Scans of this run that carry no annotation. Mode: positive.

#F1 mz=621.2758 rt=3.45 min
strong (>30%): 126.055 183.143 248.978 291.942 455.987 477.986 481.184 523.294 540.010 558.018
medium (5-30%): 116.067 154.109 200.024 246.918 247.928 248.919 265.946 266.965 269.933 272.934 290.923 298.961 313.144 331.949 349.189 352.944 360.188 361.077 370.973 381.149 393.967 413.968 435.982 507.248 533.206 574.871

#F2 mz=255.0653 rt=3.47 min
strong (>30%): 255.066
medium (5-30%): 248.899

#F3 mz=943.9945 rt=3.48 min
strong (>30%): 943.997
medium (5-30%): 163.093 212.131 213.119 214.125 230.117 270.099 281.163 346.143 351.139 367.141 380.188 394.268 471.235 474.118 484.222 485.179 527.266 773.403 831.297 850.257 850.381 896.766
weak (<5%): 251.156 266.179 341.184 395.226 432.204 443.151 446.225 475.221 565.972 677.782 696.926 788.810 807.903

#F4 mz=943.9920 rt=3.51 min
strong (>30%): 943.990
medium (5-30%): 208.951 213.104 226.116 244.123 296.193 316.155 319.932 323.137 323.172 367.160 422.155 429.197 530.754 622.019 673.345 718.802 723.030 876.145 879.256
weak (<5%): 382.119 426.188 440.256 510.235 527.288 598.831 599.400 633.112 659.269 662.190 675.353 687.353 730.227 846.822 860.398 919.520

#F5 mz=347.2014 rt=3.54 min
strong (>30%): 171.147 199.144 217.130
medium (5-30%): 126.048 171.091 172.151 188.066 188.080 199.113 200.145 213.163 217.096 221.128 237.106 285.084 285.118 286.887 305.243 306.034 323.959 334.163 341.018 342.170

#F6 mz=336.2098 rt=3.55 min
strong (>30%): 120.080 132.101 199.144
medium (5-30%): 86.094 87.101 98.055 103.056 120.056 126.053 130.068 133.103 143.155 167.120 171.101 171.147 177.091 180.098 195.111 196.111 199.089 217.135 245.019 245.131 266.187 279.167 296.200 309.004 314.185
weak (<5%): 169.132 182.115 225.123 233.157 250.196 280.184 281.172 315.197

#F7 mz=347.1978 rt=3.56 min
strong (>30%): 171.148 199.145
medium (5-30%): 111.092 116.070 138.046 188.039 200.154 285.117 286.122 338.155 338.175 347.202
weak (<5%): 329.044

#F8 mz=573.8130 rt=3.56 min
strong (>30%): 170.045 171.148 199.145 474.734 526.271
medium (5-30%): 167.151 172.149 187.089 195.114 205.116 207.116 209.088 221.108 227.096 229.930 245.116 283.971 285.122 297.196 301.144 320.121 342.185 350.150 366.164 370.191 381.185 449.266 455.279 462.234 464.229 475.752 476.179 480.261 489.221 496.257 508.249

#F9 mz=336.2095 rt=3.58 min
strong (>30%): 86.097 120.079 132.098 171.151 199.140
medium (5-30%): 126.053 132.921 148.071 159.066 172.149 195.104 218.143 279.144 279.168 280.176 295.161 295.191 296.181 313.204 314.187 324.211 329.189 331.116

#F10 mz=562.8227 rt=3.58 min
strong (>30%): 199.110 199.144 227.098 245.123 344.181
medium (5-30%): 118.088 155.979 171.146 185.164 195.110 200.144 217.131 225.127 228.121 229.118 230.153 247.126 297.202 307.140 315.185 322.173 326.169 342.181 342.698 344.119 345.189 375.239 425.210 427.270 455.261 466.885 472.245 472.301 486.246 526.346 540.306

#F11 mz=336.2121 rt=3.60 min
strong (>30%): 120.079 132.102 296.201
medium (5-30%): 86.075 86.096 116.075 120.055 126.054 132.066 133.103 165.105 167.119 169.121 171.145 195.115 199.111 199.144 199.940 200.145 275.139 277.153 285.012 286.156 314.186 316.195 317.939

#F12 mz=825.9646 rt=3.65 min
strong (>30%): 825.966
medium (5-30%): 205.109 228.894 234.140 245.894 245.943 301.190 302.141 323.169 337.904 339.905 342.173 357.899 360.180 361.869 397.917 431.935 434.943 439.192 449.259 480.208 541.926 548.244 571.225 578.267 581.890 582.959 583.930 595.174 601.104 657.380 684.998 686.322 725.638 753.941 800.745

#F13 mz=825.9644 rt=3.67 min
strong (>30%): 825.970
medium (5-30%): 155.068 193.952 230.112 241.903 249.874 250.907 255.967 263.900 266.873 272.938 301.141 333.881 337.892 337.965 346.933 357.908 359.886 369.934 381.178 440.222 449.918 451.667 452.900 469.906 488.271 581.927 589.133 658.278 693.966 711.364 726.338 756.354 763.966 787.305 823.502

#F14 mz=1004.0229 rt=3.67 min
strong (>30%): 943.986
medium (5-30%): 120.083 301.835 313.226 322.117 341.187 396.226 406.203 418.154 451.298 457.891 509.883 540.706 552.229 602.735 621.267 684.006 692.214 702.579 703.329 725.375 791.627 826.411 864.933 908.886 921.990 922.025 943.855 943.884 944.074 944.990

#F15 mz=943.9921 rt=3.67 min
strong (>30%): 943.997
medium (5-30%): 155.083 204.990 235.139 244.124 351.165 373.158 409.037 418.982 455.159 489.210 527.266 565.926 621.913 623.134 629.957 657.955 705.971 753.273 768.521 826.096 844.397 925.433 932.371 940.412
weak (<5%): 558.104 758.969 759.294 796.733 922.456

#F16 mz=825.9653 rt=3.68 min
strong (>30%): 825.965
medium (5-30%): 188.068 198.120 238.948 243.903 245.131 261.906 261.965 264.886 298.204 312.107 316.208 316.924 317.908 321.924 327.197 340.937 379.902 433.944 441.177 445.915 453.224 472.832 483.187 518.320 574.290 580.569 582.927 642.363 644.120 693.979 696.797 713.210 822.004 822.067 823.003

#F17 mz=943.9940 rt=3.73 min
strong (>30%): 943.984
medium (5-30%): 127.113 236.957 243.827 263.910 296.157 370.968 414.984 417.156 424.488 460.162 460.191 463.227 500.033 511.238 577.166 596.846 698.510 726.024 733.257
weak (<5%): 423.224 554.160 590.218 705.356 906.194

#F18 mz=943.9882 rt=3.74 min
strong (>30%): 943.996
medium (5-30%): 155.073 179.033 228.143 245.095 302.151 316.981 337.100 386.129 395.176 423.119 441.101 472.227 479.200 495.198 507.349 519.181 657.160 658.177 677.968 729.167 804.371 826.351 850.309 857.413 901.971 906.410
weak (<5%): 491.225

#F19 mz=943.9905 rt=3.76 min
strong (>30%): 943.991
medium (5-30%): 204.070 209.086 263.130 284.198 292.091 395.247 438.128 473.288 524.248 585.228 628.868 677.940 682.376 756.840 770.467 779.356 837.869 901.973 927.469 936.888 937.542 941.362
weak (<5%): 371.974 396.264 657.222 823.297 926.701

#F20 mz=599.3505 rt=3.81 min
strong (>30%): 473.274
medium (5-30%): 230.113 296.195 331.161 342.181 474.281 475.290 572.339
weak (<5%): 120.083 169.135 197.136 198.136 200.188 214.087 214.156 231.112 240.126 245.122 246.127 280.164 297.206 298.181 314.175 332.161 350.144 360.190 367.268 376.223 395.267 397.252 430.222 474.081 497.291 527.291 534.295 573.343

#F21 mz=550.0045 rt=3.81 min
strong (>30%): 197.128 230.110 376.232 473.276
medium (5-30%): 115.959 120.082 132.103 192.073 198.130 217.134 218.134 225.140 227.116 232.933 245.136 247.933 263.149 266.130 269.163 292.146 294.184 296.195 310.142 329.973 336.199 350.975 361.202 363.206 366.235 395.285 436.248 474.278 475.148 480.855 483.791 525.295

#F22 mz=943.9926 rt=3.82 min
strong (>30%): 943.989
medium (5-30%): 116.982 195.077 230.142 242.145 289.148 304.185 309.152 311.214 323.163 368.164 380.139 382.183 393.174 445.279 456.259 502.954 511.032 545.954 551.951 584.295 598.111 606.316 610.285 626.327 627.152 679.382 720.264 790.038 799.351 822.284 937.224 940.370
weak (<5%): 465.241 537.100 752.066

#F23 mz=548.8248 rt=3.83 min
strong (>30%): 473.280
medium (5-30%): 98.016 115.964 132.111 133.956 133.967 149.004 169.130 197.128 200.129 217.143 228.892 229.930 230.110 232.908 245.138 246.128 263.150 268.194 279.159 280.161 295.161 296.192 302.024 314.181 323.119 336.857 358.928 361.151 382.236 396.260 452.924 455.253 474.231 527.305 547.255

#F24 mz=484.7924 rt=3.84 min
strong (>30%): 86.095 132.099 199.106 298.177 342.178 397.242 473.273
medium (5-30%): 120.079 133.106 169.126 171.110 182.088 193.067 195.116 197.127 199.154 208.149 253.156 279.163 280.170 289.158 296.198 297.182 297.678 329.182 345.714 367.267 369.249 378.235 395.226 395.263 397.206 398.246 415.258 474.273 478.325

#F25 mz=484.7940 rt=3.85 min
strong (>30%): 86.093 132.101 298.177 397.246 473.276
medium (5-30%): 120.083 130.168 133.104 169.119 197.125 199.111 200.157 233.169 255.945 279.169 280.136 280.168 296.159 296.195 315.190 332.224 342.181 345.710 346.207 353.219 367.263 376.232 395.266 396.259 398.248 405.250 464.288 468.317 474.275 475.281 483.167

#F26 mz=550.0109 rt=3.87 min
strong (>30%): 115.963 133.972 200.138 238.954 245.933 248.913 251.135 297.112 297.922 321.930 324.039 346.955 349.816 391.938 420.226 438.161 440.150 448.749 453.940 468.236 473.284 532.450
medium (5-30%): 233.895 343.176 421.162 425.271 442.189 480.199 503.956 509.295

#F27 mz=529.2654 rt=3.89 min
strong (>30%): 227.123 228.120 229.152 255.112 380.157
medium (5-30%): 256.118 273.127 277.138 283.088 283.111 325.172 328.185 332.894 352.065 379.188 381.153 391.210 435.951 493.247 511.235 513.259

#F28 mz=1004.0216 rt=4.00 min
strong (>30%): 944.003
medium (5-30%): 166.072 199.110 245.108 264.097 307.159 412.226 442.203 446.155 449.253 467.242 468.095 472.263 480.165 519.005 599.900 660.989 704.281 707.944 721.780 803.441 835.967 847.240 892.549 921.256 922.457 927.490 929.445 943.696 943.912 944.985 945.458 960.333 966.480 999.448 1001.473

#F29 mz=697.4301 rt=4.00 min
strong (>30%): 473.273 697.433
medium (5-30%): 147.000 155.069 164.927 213.105 217.134 217.150 225.149 225.173 245.127 247.116 280.744 309.168 310.083 313.149 320.945 352.810 360.176 377.227 420.260 436.307 447.110 455.262 474.272 487.238 529.074 547.207 579.141 583.326 589.067 620.346 622.005 640.888 681.252
weak (<5%): 324.161

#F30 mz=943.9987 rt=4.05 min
strong (>30%): 944.001
medium (5-30%): 244.137 252.948 295.076 344.187 346.094 454.908 460.190 511.229 522.207 541.292 551.710 587.298 605.335 699.335 729.186 738.182 756.828 782.239 802.359 838.910 851.497 867.534 889.437 926.508 941.473
weak (<5%): 445.149

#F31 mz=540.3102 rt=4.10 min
strong (>30%): 169.131 197.132 279.161 376.221 381.206 395.267 409.201 473.269 492.320 508.282
medium (5-30%): 120.081 132.070 132.101 167.084 167.114 196.098 211.143 213.090 217.125 245.125 247.171 266.112 292.125 293.127 342.181 362.966 386.199 410.204 424.484 424.971 427.284 431.956 464.346 475.282 507.507 519.015

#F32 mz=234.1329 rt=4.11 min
strong (>30%): 191.085 204.085 234.131
medium (5-30%): 92.050 105.070 117.057 155.088 167.084 192.082 193.992 203.090 203.933 204.104 205.029 208.043 215.086 218.109 219.108

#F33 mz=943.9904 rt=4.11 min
strong (>30%): 943.995
medium (5-30%): 137.982 173.064 217.126 233.125 298.915 300.093 306.104 326.972 338.795 339.161 339.987 352.126 382.052 389.119 402.178 433.920 575.754 602.188 607.930 630.385 639.342 668.148 724.419 741.370 750.066 785.724 827.309 855.435 860.940 868.426 883.988 902.035 941.314 941.442
weak (<5%): 346.849

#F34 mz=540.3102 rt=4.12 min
strong (>30%): 132.101 169.133 217.135 296.193 342.191 358.930 367.272 395.258 409.205 453.942 473.279 508.277 509.277
medium (5-30%): 95.007 165.134 186.989 195.081 211.148 252.132 279.140 294.176 310.131 314.184 317.947 319.043 361.050 381.291 409.171 410.213 413.253 433.930 441.266 474.262 480.276 492.260 509.208

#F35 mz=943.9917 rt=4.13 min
strong (>30%): 944.000
medium (5-30%): 175.079 195.108 197.129 227.017 323.122 337.221 339.936 344.183 345.153 397.898 408.120 448.184 488.806 494.276 494.933 583.300 585.865 593.321 636.368 642.758 676.214 684.863 747.372 789.974 811.918 826.429 828.564 863.533 874.921 885.023
weak (<5%): 582.758 871.513 894.404

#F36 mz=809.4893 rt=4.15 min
strong (>30%): 473.275 474.277
medium (5-30%): 217.133 279.176 376.224 572.342
weak (<5%): 167.125 169.135 199.146 234.175 245.121 296.168 314.190 343.180 344.199 377.230 412.174 427.236 473.190 473.653 475.271 475.297 476.314 491.297 509.302 522.320 523.264 524.292 537.252 595.347 611.363 624.382 638.347 671.452 751.448 752.444

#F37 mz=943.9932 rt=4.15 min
strong (>30%): 943.989
medium (5-30%): 323.138 341.188 381.186 381.263 463.883 469.164 471.117 474.270 474.373 492.253 578.317 583.335 589.303 616.656 626.585 678.965 728.285 844.524 923.471

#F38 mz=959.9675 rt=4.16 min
strong (>30%): 839.182 959.961
medium (5-30%): 176.035 215.135 242.116 246.058 255.195 319.925 339.093 360.172 380.151 386.943 435.234 437.340 507.190 510.257 548.583 618.379 631.373 654.836 680.224 686.395 781.877 790.033 800.827 863.374 885.992 901.997 902.039 913.433 916.134 916.210 922.020 942.475 958.015 958.422

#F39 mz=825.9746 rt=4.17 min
strong (>30%): 229.168 825.976
medium (5-30%): 161.081 245.885 251.143 339.894 340.871 354.162 357.900 358.913 365.216 371.191 386.945 411.145 462.837 469.903 470.880 471.191 471.911 475.270 479.298 544.235 554.313 559.919 581.951 588.328 589.251 621.346 649.343 674.686 690.005 694.938 694.979 732.475 772.411 822.013

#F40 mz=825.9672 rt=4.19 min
strong (>30%): 825.968
medium (5-30%): 137.069 177.980 183.907 213.111 230.108 234.909 244.885 269.074 301.921 319.931 335.899 342.182 420.189 443.970 449.926 469.918 489.927 561.928 577.970 603.217 611.284 693.930 743.356 763.364 799.433 822.006
weak (<5%): 356.227 506.780 565.970 581.915 607.934 640.338 823.016

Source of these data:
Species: Staphylococcus aureus
Instrument: maXis
Study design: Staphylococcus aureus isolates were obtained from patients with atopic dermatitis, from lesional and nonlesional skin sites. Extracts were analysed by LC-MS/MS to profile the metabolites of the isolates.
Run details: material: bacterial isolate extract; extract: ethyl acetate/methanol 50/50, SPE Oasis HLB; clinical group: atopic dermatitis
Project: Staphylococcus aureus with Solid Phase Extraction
